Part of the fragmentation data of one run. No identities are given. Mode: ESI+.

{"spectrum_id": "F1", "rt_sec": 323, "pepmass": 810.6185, "peakList": {"184.0744": 100, "185.0777": 6}}

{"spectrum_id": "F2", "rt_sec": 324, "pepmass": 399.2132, "peakList": {"80.9492": 6, "156.1365": 9, "235.0596": 7, "243.0719": 9, "245.0679": 8, "263.2609": 8, "300.1432": 21, "313.2880": 8, "327.1436": 7, "343.1334": 8, "361.1598": 6, "379.3229": 10, "384.3232": 8, "397.2201": 10, "397.3285": 21, "399.2125": 100}}

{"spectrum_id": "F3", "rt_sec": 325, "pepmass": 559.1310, "peakList": {"80.9513": 5, "113.0120": 4, "223.0692": 3, "229.1104": 3, "266.9757": 2, "277.2085": 3, "285.0141": 2, "296.2904": 2, "299.0884": 3, "301.0663": 4, "301.2057": 6, "310.8301": 3, "355.1543": 3, "371.0963": 3, "372.1050": 2, "373.0966": 3, "374.0901": 2, "382.1476": 3, "403.7758": 3, "442.2027": 3, "443.1470": 2, "459.9755": 3, "503.3986": 2, "526.2636": 3, "549.8252": 3, "553.4797": 2, "557.4425": 3, "559.1345": 100}}

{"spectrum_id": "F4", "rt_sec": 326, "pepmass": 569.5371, "peakList": {"111.0694": 7, "123.0784": 9, "258.8199": 5, "283.2786": 13, "284.2815": 5, "286.8321": 5, "309.3234": 5, "309.8108": 5, "310.3034": 9, "311.3129": 7, "312.3286": 5, "324.1344": 5, "327.3381": 7, "331.3166": 6, "349.1960": 6, "367.1755": 7, "394.9497": 6, "400.7338": 6, "406.7691": 5, "477.6600": 6, "478.2474": 5, "490.3616": 6, "525.1168": 5, "551.5244": 6, "566.3744": 6, "566.5767": 13, "567.3607": 6, "569.5324": 100}}

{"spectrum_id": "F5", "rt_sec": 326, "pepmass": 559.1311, "peakList": {"209.0332": 2, "225.0611": 2, "227.0439": 1, "237.1141": 3, "281.0923": 1, "286.0147": 2, "299.0798": 2, "301.0662": 1, "301.2127": 11, "335.2179": 3, "356.0938": 1, "358.1649": 2, "371.1002": 4, "373.0693": 2, "378.8309": 2, "424.3138": 2, "437.3044": 2, "445.3669": 3, "492.3011": 2, "503.9006": 3, "512.1003": 2, "515.1718": 2, "520.3109": 2, "522.1436": 2, "530.1972": 2, "556.3075": 4, "557.4144": 2, "559.1318": 100}}

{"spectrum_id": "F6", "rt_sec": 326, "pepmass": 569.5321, "peakList": {"137.1320": 2, "159.9870": 3, "222.1492": 2, "283.2831": 6, "295.2836": 2, "299.3096": 4, "300.3115": 2, "311.1670": 2, "311.3146": 5, "313.2912": 4, "317.2448": 5, "328.3352": 4, "329.3162": 2, "375.0892": 2, "440.1729": 2, "465.9924": 2, "466.3501": 2, "505.1667": 2, "528.6886": 2, "534.7623": 2, "551.2445": 2, "551.5336": 6, "553.5281": 2, "557.7946": 2, "566.5731": 4, "567.0660": 2, "567.5696": 3, "569.5324": 100}}

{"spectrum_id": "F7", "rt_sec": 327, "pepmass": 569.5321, "peakList": {"139.0375": 4, "177.1110": 3, "213.1278": 6, "234.0310": 6, "278.2499": 5, "282.2748": 7, "283.2653": 5, "310.3145": 9, "311.3147": 14, "319.9818": 5, "327.3366": 4, "332.7633": 5, "355.1161": 4, "387.1443": 4, "408.7485": 5, "410.9334": 6, "418.7212": 4, "442.7699": 3, "521.1954": 4, "521.6727": 4, "551.5098": 7, "552.5150": 5, "553.5142": 4, "566.5703": 8, "566.6213": 5, "567.3670": 6, "567.5826": 5, "569.5370": 100}}

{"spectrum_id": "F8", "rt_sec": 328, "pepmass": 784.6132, "peakList": {"184.0756": 100, "185.0796": 9, "599.5009": 3, "724.5047": 4, "782.5696": 13}}

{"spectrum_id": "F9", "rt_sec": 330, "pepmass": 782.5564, "peakList": {"82.9448": 3, "184.0737": 100, "185.0810": 9, "326.2720": 7, "463.3644": 3, "579.5209": 4, "599.4993": 7, "615.1747": 3, "722.5256": 5, "724.4864": 3, "725.4889": 4, "780.5629": 8, "782.5627": 27}}

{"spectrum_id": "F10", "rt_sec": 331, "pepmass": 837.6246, "peakList": {"151.1147": 3, "166.0655": 6, "184.0746": 100, "185.0799": 3, "317.3275": 3, "327.1926": 4, "515.7108": 4, "575.5170": 6, "576.4608": 3, "576.5084": 8, "577.5456": 6, "599.5046": 4, "631.5648": 3, "653.1609": 3, "667.5540": 4, "693.4789": 4, "746.0323": 3, "774.4975": 5, "782.5558": 5, "796.9924": 3, "833.5724": 4, "833.6046": 4, "833.6516": 4, "834.6208": 10, "835.4988": 3, "835.6074": 6}}

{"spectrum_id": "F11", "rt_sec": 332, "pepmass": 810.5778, "peakList": {"184.0743": 100, "185.0754": 5, "627.5595": 4}}

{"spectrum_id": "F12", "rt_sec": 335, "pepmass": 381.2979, "peakList": {"85.1022": 7, "90.9785": 8, "125.0062": 7, "180.8755": 7, "184.0715": 18, "198.1828": 4, "231.1590": 7, "233.2301": 7, "239.2458": 6, "242.8486": 7, "253.1383": 7, "265.2774": 6, "272.7927": 4, "296.2904": 6, "303.3066": 4, "318.1689": 7, "319.1603": 4, "321.1280": 6, "323.3074": 4, "340.0674": 5, "340.8766": 6, "364.3656": 8, "378.7711": 6, "379.3289": 6, "379.4260": 6, "381.3005": 100}}

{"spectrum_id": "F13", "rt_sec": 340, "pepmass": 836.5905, "peakList": {"146.9801": 5, "184.0745": 100, "185.0783": 9, "216.9293": 3, "265.2496": 3, "361.2787": 3, "392.1807": 5, "392.7787": 3, "462.8054": 3, "518.9760": 4, "575.5089": 5, "576.5004": 5, "649.3953": 3, "649.5015": 5, "650.5785": 4, "698.5188": 3, "723.5054": 7, "724.4854": 4, "770.0424": 3, "773.5152": 4, "774.5081": 4, "779.5276": 3, "780.5784": 4, "782.5606": 3, "832.3683": 5, "832.5799": 15, "833.5864": 14, "834.6028": 17}}

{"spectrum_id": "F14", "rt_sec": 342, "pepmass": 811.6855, "peakList": {"184.0741": 100, "185.0795": 5}}

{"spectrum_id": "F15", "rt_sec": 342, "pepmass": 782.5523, "peakList": {"125.0023": 6, "146.9844": 3, "184.0733": 100, "185.0794": 6, "577.5150": 4, "599.5063": 6, "600.4930": 3, "723.4994": 5, "782.5602": 18}}

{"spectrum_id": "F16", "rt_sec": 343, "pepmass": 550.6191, "peakList": {"115.0888": 88, "193.0215": 100, "213.0441": 63, "242.8434": 60, "297.9793": 63, "298.3456": 88, "308.1536": 83, "413.2622": 40, "476.8102": 43, "484.6573": 40, "513.3545": 48, "547.4725": 95}}

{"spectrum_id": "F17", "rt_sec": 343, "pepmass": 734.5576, "peakList": {"184.0735": 100, "185.0745": 5, "185.0906": 5, "325.2721": 3, "366.1630": 5, "374.7985": 4, "378.7690": 5, "380.9828": 3, "390.1982": 5, "404.3102": 4, "407.1861": 3, "410.7921": 3, "438.7707": 4, "483.3803": 4, "501.3145": 3, "525.4039": 4, "571.6745": 5, "597.2620": 5, "631.9741": 4, "731.6072": 4, "732.6028": 11}}

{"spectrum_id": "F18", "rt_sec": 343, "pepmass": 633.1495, "peakList": {"82.9466": 7, "90.9776": 10, "169.0588": 10, "213.0180": 6, "228.1934": 7, "266.9926": 6, "274.1055": 7, "283.0533": 7, "284.9114": 7, "285.0157": 7, "286.0278": 7, "297.0826": 10, "346.8754": 7, "357.0739": 25, "373.1068": 16, "407.3027": 7, "413.8787": 9, "416.0540": 7, "418.7023": 9, "443.9723": 8, "445.0539": 8, "484.9829": 7, "512.9207": 7, "555.3002": 7, "566.1688": 9, "595.3519": 8, "630.5616": 8, "633.1548": 100}}

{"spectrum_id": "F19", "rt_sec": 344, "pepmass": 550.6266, "peakList": {"151.0814": 4, "163.9066": 3, "195.1272": 7, "218.9234": 4, "242.0680": 5, "280.8950": 3, "298.3466": 7, "299.3549": 3, "327.1428": 3, "327.2412": 3, "333.1737": 4, "371.7170": 3, "378.8935": 4, "412.7415": 5, "413.2787": 4, "421.1927": 3, "437.2146": 3, "471.3643": 3, "482.9953": 3, "484.6542": 4, "531.1064": 3, "535.3680": 3, "547.2803": 4, "547.3476": 4, "548.2461": 3, "548.5674": 3, "548.6474": 4, "550.6340": 100}}

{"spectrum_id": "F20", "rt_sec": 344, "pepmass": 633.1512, "peakList": {"147.0678": 2, "190.8962": 2, "223.0697": 2, "225.0668": 3, "229.0216": 2, "240.8503": 2, "268.0030": 3, "288.0088": 2, "297.0777": 2, "299.0636": 2, "301.0610": 2, "306.2119": 2, "355.0638": 4, "356.0622": 3, "357.0705": 8, "359.0196": 2, "371.1052": 6, "372.0993": 2, "373.0984": 11, "374.1019": 3, "447.1270": 5, "448.1269": 2, "449.1299": 2, "471.0791": 2, "482.0877": 2, "630.5839": 2, "631.5275": 2, "633.1502": 100}}

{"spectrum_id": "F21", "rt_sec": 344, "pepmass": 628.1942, "peakList": {"171.0182": 7, "223.0632": 45, "224.0661": 17, "267.0023": 14, "281.0523": 16, "282.0573": 8, "285.0145": 19, "286.0044": 10, "286.0843": 10, "297.0909": 10, "298.0787": 9, "299.0641": 35, "339.0414": 8, "342.0161": 10, "355.0735": 100, "356.0691": 32, "357.0669": 23, "358.0601": 10, "359.0307": 10, "359.0633": 7, "361.0256": 9, "370.9081": 8, "371.1061": 98, "372.1043": 36, "373.0963": 11, "429.0847": 19, "445.1266": 36, "446.1193": 12}}

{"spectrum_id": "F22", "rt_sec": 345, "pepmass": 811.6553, "peakList": {"184.0742": 100, "185.0758": 7, "627.5422": 3, "808.5773": 4, "809.5975": 4}}

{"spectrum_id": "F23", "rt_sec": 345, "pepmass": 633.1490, "peakList": {"90.9756": 2, "208.0312": 2, "220.1740": 2, "223.0655": 2, "224.0518": 2, "225.0630": 4, "226.0753": 2, "279.1212": 2, "302.0744": 2, "355.0700": 3, "356.0666": 3, "357.0708": 4, "358.0741": 2, "371.0990": 5, "373.1029": 3, "374.0948": 4, "377.0898": 2, "394.8992": 2, "431.0818": 2, "447.1218": 3, "463.3505": 2, "597.1791": 2, "616.6426": 2, "629.4175": 2, "631.3016": 3, "631.4232": 3, "631.4827": 2, "633.1522": 100}}

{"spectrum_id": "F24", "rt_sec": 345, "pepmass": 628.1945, "peakList": {"149.0488": 18, "167.0508": 12, "223.0635": 71, "225.0509": 34, "239.1608": 13, "256.1241": 9, "266.9990": 12, "281.0548": 31, "285.0073": 18, "286.0986": 9, "297.0874": 15, "299.0422": 11, "300.0696": 8, "312.2246": 10, "332.8982": 12, "343.0197": 12, "355.0735": 67, "356.0780": 13, "359.0171": 24, "371.1004": 100, "372.0977": 40, "373.0878": 25, "374.0941": 9, "429.0833": 23, "445.1270": 21, "446.1283": 14, "447.1193": 17, "569.4972": 14}}

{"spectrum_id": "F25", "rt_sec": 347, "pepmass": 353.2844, "peakList": {"77.0087": 17, "82.9466": 10, "113.0815": 8, "117.0744": 17, "119.0868": 7, "121.0708": 8, "128.0970": 7, "131.0922": 16, "132.0943": 6, "145.1040": 6, "150.1423": 5, "177.0907": 6, "201.1638": 7, "211.1232": 9, "215.1892": 7, "229.2049": 7, "237.0494": 6, "241.1992": 7, "265.1798": 6, "268.1393": 6, "277.1468": 8, "311.2925": 7, "313.2925": 33, "314.3037": 14, "331.3027": 100, "349.2435": 7, "349.3165": 6, "351.1578": 11}}

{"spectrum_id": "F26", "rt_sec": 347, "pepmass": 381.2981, "peakList": {"95.0897": 5, "113.0593": 7, "121.1044": 6, "131.0920": 11, "136.9935": 6, "137.0412": 5, "184.0766": 6, "234.0872": 7, "279.2688": 7, "327.7955": 6, "379.2622": 7, "381.2996": 100}}

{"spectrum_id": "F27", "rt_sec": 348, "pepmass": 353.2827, "peakList": {"79.0226": 11, "85.1030": 10, "87.0280": 8, "99.0643": 14, "101.0421": 8, "107.0517": 8, "111.0629": 10, "117.0778": 23, "129.0556": 9, "129.0747": 24, "131.0908": 21, "135.0891": 17, "141.1083": 9, "147.0863": 20, "153.1324": 8, "177.1291": 11, "205.1284": 8, "233.1968": 8, "272.0296": 10, "287.2413": 11, "291.1254": 10, "295.2838": 12, "313.2949": 36, "331.3043": 100, "331.9215": 8, "332.3042": 17, "335.2016": 10, "336.1902": 8}}

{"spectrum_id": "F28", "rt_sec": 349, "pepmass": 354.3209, "peakList": {"75.0296": 10, "77.0077": 6, "97.1027": 5, "99.0646": 6, "101.0433": 6, "113.0770": 13, "117.0741": 6, "127.0730": 6, "131.0900": 13, "132.0984": 6, "145.1073": 11, "147.0817": 13, "149.0989": 12, "189.1675": 6, "195.2104": 5, "231.1396": 7, "263.1159": 5, "272.0567": 5, "295.2879": 18, "297.0963": 6, "308.1924": 5, "313.2912": 53, "313.6813": 5, "315.2829": 5, "331.3022": 100, "332.3050": 20, "338.3443": 5, "354.3175": 33}}

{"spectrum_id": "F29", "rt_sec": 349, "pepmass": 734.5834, "peakList": {"139.0531": 4, "184.0714": 100, "185.0783": 6, "247.1204": 4, "300.8520": 5, "302.1197": 4, "350.3094": 4, "377.1421": 5, "381.3112": 5, "409.2206": 7, "416.9583": 4, "432.7544": 7, "433.3134": 5, "524.2554": 6, "525.9013": 5, "530.5291": 4, "536.9184": 7, "560.9122": 6, "596.2690": 5, "639.5656": 4, "651.0661": 5, "671.6147": 6, "675.4028": 6, "696.0443": 4, "731.6042": 12, "732.5099": 5, "732.5638": 7, "732.6136": 10}}

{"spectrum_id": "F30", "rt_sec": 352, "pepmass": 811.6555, "peakList": {"184.0740": 100, "185.0784": 7, "603.5269": 3, "749.5156": 3, "808.5822": 9, "811.6633": 10}}

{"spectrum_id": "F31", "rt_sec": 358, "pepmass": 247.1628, "peakList": {"80.9515": 6, "124.0880": 100, "148.0873": 13, "165.1105": 5, "189.1119": 11, "206.1360": 5, "221.9168": 5, "230.1343": 4}}

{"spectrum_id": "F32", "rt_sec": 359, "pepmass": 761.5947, "peakList": {"184.0744": 100, "185.0775": 4, "761.5881": 17}}

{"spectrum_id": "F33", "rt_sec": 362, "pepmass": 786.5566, "peakList": {"125.0007": 3, "184.0738": 100, "185.0786": 5, "723.4959": 4, "782.5689": 9, "783.5620": 8, "784.5748": 3}}

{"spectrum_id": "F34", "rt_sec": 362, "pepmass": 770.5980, "peakList": {"82.9460": 7, "166.0624": 7, "184.0253": 8, "184.0756": 100, "185.0506": 7, "185.0769": 25, "196.8526": 5, "213.0034": 5, "297.8201": 7, "342.9125": 5, "366.9020": 6, "377.9707": 9, "414.9826": 6, "415.0476": 8, "485.7543": 6, "521.2424": 8, "532.6791": 5, "549.8760": 4, "591.4834": 5, "608.7210": 6, "636.7782": 5, "703.6928": 6, "709.5028": 7, "710.5294": 5, "731.9841": 5, "767.5590": 4, "768.5540": 8, "770.5889": 21}}

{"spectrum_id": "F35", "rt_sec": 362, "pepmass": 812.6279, "peakList": {"184.0745": 100, "185.0767": 12, "186.0823": 4, "626.5130": 4, "808.5875": 5, "809.5837": 10, "810.6017": 29}}

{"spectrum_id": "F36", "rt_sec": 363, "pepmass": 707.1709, "peakList": {"149.0485": 4, "203.1566": 5, "225.0665": 4, "226.0419": 4, "229.0345": 4, "238.8500": 4, "268.9972": 4, "282.0552": 4, "282.1028": 4, "300.0681": 5, "343.0789": 4, "357.0757": 4, "358.0825": 4, "362.0511": 4, "371.1049": 6, "372.0900": 5, "373.1096": 6, "377.0874": 4, "394.7949": 3, "446.1230": 5, "464.9744": 4, "527.1021": 6, "586.5223": 6, "640.6593": 4, "703.5770": 4, "704.4677": 6, "705.4601": 4, "707.1689": 100}}

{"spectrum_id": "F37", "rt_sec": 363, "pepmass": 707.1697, "peakList": {"80.9504": 2, "223.0672": 2, "224.0614": 1, "225.0605": 3, "308.2283": 1, "324.8165": 1, "343.0172": 2, "355.0715": 2, "356.0768": 2, "357.0669": 4, "360.0255": 2, "361.0334": 2, "371.0983": 2, "372.0977": 2, "373.1035": 3, "374.0963": 3, "375.0934": 3, "385.3700": 2, "430.9222": 1, "431.0840": 3, "432.0882": 3, "433.2146": 1, "445.1279": 1, "446.1309": 2, "447.1174": 3, "644.0054": 2, "693.2958": 2, "707.1689": 100}}

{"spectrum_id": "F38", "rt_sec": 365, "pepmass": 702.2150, "peakList": {"159.9988": 18, "167.0559": 27, "196.8671": 18, "207.0362": 19, "223.0673": 90, "225.0418": 30, "237.0069": 20, "266.9951": 30, "267.0316": 21, "281.0515": 40, "285.0168": 23, "286.0061": 35, "297.0815": 45, "299.0627": 50, "341.0236": 23, "344.9803": 25, "355.0710": 90, "356.0137": 24, "356.0693": 42, "358.0731": 33, "359.0334": 29, "361.0314": 23, "371.1003": 100, "372.1060": 62, "429.0880": 54, "445.1192": 23, "520.1476": 20, "559.5157": 32}}

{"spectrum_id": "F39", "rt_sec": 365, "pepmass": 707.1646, "peakList": {"123.1217": 4, "190.9236": 3, "215.9949": 4, "221.8774": 3, "226.0615": 3, "264.9385": 4, "282.0467": 4, "297.0973": 4, "301.0672": 4, "349.1604": 3, "354.9822": 3, "356.0749": 3, "360.0415": 5, "372.7281": 3, "373.0989": 4, "375.1309": 3, "431.0852": 6, "439.7895": 4, "451.2622": 3, "522.0153": 4, "528.8654": 3, "536.7631": 3, "642.8121": 3, "645.6194": 3, "663.4567": 5, "668.9585": 3, "705.4665": 5, "707.1678": 100}}

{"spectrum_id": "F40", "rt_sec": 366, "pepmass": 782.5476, "peakList": {"146.9811": 7, "184.0745": 100, "577.5125": 4, "599.5062": 6, "723.4925": 5}}

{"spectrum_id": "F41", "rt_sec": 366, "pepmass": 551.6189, "peakList": {"80.9528": 70, "92.8628": 33, "115.9666": 38, "148.9834": 51, "181.0832": 38, "197.1560": 53, "208.2094": 53, "222.8482": 38, "223.0760": 62, "247.0938": 45, "280.2654": 67, "282.2840": 100, "296.2649": 30, "298.3433": 68, "313.2945": 44, "322.7943": 30, "356.7257": 32, "361.7906": 38, "373.1566": 45, "381.1094": 58, "384.0350": 64, "385.1783": 45, "416.4948": 47, "418.0505": 32, "534.1558": 45, "535.5233": 30, "548.6055": 47, "549.3365": 50}}

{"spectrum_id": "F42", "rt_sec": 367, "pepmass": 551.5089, "peakList": {"80.9502": 26, "127.0738": 20, "162.0984": 25, "179.0573": 26, "225.0148": 23, "237.1506": 27, "266.9211": 28, "282.2751": 54, "297.2789": 23, "299.2953": 18, "313.2747": 22, "350.8162": 28, "356.7137": 31, "356.8796": 17, "360.8015": 29, "385.2166": 52, "409.9505": 33, "438.9640": 19, "471.7972": 22, "497.5331": 23, "506.5090": 33, "535.4879": 24, "535.5322": 30, "536.4016": 37, "548.8040": 24, "548.9351": 15, "549.3638": 23, "551.5110": 100}}

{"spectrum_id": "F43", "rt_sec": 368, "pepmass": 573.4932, "peakList": {"80.9505": 9, "151.0748": 8, "177.0972": 12, "245.9529": 11, "298.9281": 8, "310.3401": 11, "325.0329": 5, "347.2829": 7, "362.8061": 6, "379.8293": 9, "438.7888": 7, "438.9561": 9, "503.3694": 6, "506.7492": 8, "514.5973": 4, "514.9899": 11, "526.3274": 7, "570.5806": 8, "571.2520": 8, "571.5046": 9, "573.4966": 100}}

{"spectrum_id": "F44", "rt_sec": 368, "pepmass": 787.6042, "peakList": {"184.0741": 100, "185.0761": 5, "785.6415": 4, "787.6043": 17}}

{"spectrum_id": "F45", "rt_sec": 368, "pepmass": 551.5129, "peakList": {"102.0423": 42, "158.0196": 40, "199.9894": 27, "232.9812": 34, "262.8433": 31, "282.2862": 87, "293.1296": 47, "299.3469": 63, "313.2774": 34, "336.0139": 55, "343.3202": 39, "350.1536": 29, "383.3038": 37, "426.3737": 58, "431.4284": 40, "438.1845": 42, "447.2791": 56, "483.9796": 45, "505.1959": 50, "549.3804": 27, "549.4892": 47, "551.5145": 100}}

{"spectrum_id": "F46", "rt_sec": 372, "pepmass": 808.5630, "peakList": {"184.0742": 100, "185.0752": 4, "604.5544": 3, "625.5101": 10, "626.5291": 4, "683.9410": 3, "749.5070": 7, "750.5109": 5}}

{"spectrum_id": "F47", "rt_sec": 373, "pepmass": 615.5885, "peakList": {"82.9478": 13, "97.0718": 10, "107.9668": 10, "117.9590": 9, "198.8477": 7, "222.1836": 14, "288.8330": 8, "316.9910": 14, "325.0726": 10, "342.7577": 9, "354.9773": 8, "361.0762": 7, "361.2350": 9, "361.7608": 7, "446.9706": 8, "450.1202": 9, "501.3202": 7, "531.9550": 8, "581.3217": 8, "597.4781": 11, "600.4845": 12, "612.3181": 8, "612.9803": 9, "613.3593": 17, "613.4337": 9, "613.5516": 16, "614.0413": 8, "615.5817": 100}}

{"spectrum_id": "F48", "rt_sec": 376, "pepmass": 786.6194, "peakList": {"184.0740": 100, "185.0770": 6, "782.5591": 6, "783.5663": 5}}

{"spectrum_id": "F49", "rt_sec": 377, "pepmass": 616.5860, "peakList": {"132.9946": 24, "184.9765": 29, "226.0407": 30, "227.1310": 31, "233.1555": 26, "250.9065": 31, "254.2473": 30, "258.8218": 26, "267.9347": 25, "269.9386": 33, "329.9522": 42, "336.8094": 26, "343.7716": 30, "370.2667": 26, "398.8512": 27, "407.9395": 25, "413.8309": 25, "413.9733": 28, "418.9850": 49, "440.8305": 28, "485.2174": 26, "539.9514": 37, "539.9986": 42, "558.0173": 49, "559.5278": 28, "576.3563": 28, "613.3531": 26, "616.5920": 100}}

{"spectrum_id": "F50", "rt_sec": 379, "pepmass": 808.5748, "peakList": {"124.9976": 4, "146.9821": 12, "158.0023": 4, "184.0759": 100, "185.0743": 5, "188.0256": 4, "267.2697": 4, "293.2738": 4, "361.2685": 4, "447.7622": 3, "452.8824": 4, "485.1017": 5, "549.4269": 4, "621.5928": 4, "625.5201": 13, "626.5191": 8, "627.5278": 6, "688.2263": 3, "718.1610": 3, "749.4723": 5, "749.5157": 10, "750.5118": 13, "751.5298": 5, "806.5639": 3, "808.5828": 65}}

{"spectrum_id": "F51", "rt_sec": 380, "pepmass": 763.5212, "peakList": {"101.0725": 14, "125.0024": 5, "184.0744": 100, "185.0773": 8, "760.5860": 46, "761.5892": 25}}

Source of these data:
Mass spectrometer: maXis
Run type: blank
Study: DrugMetabolism
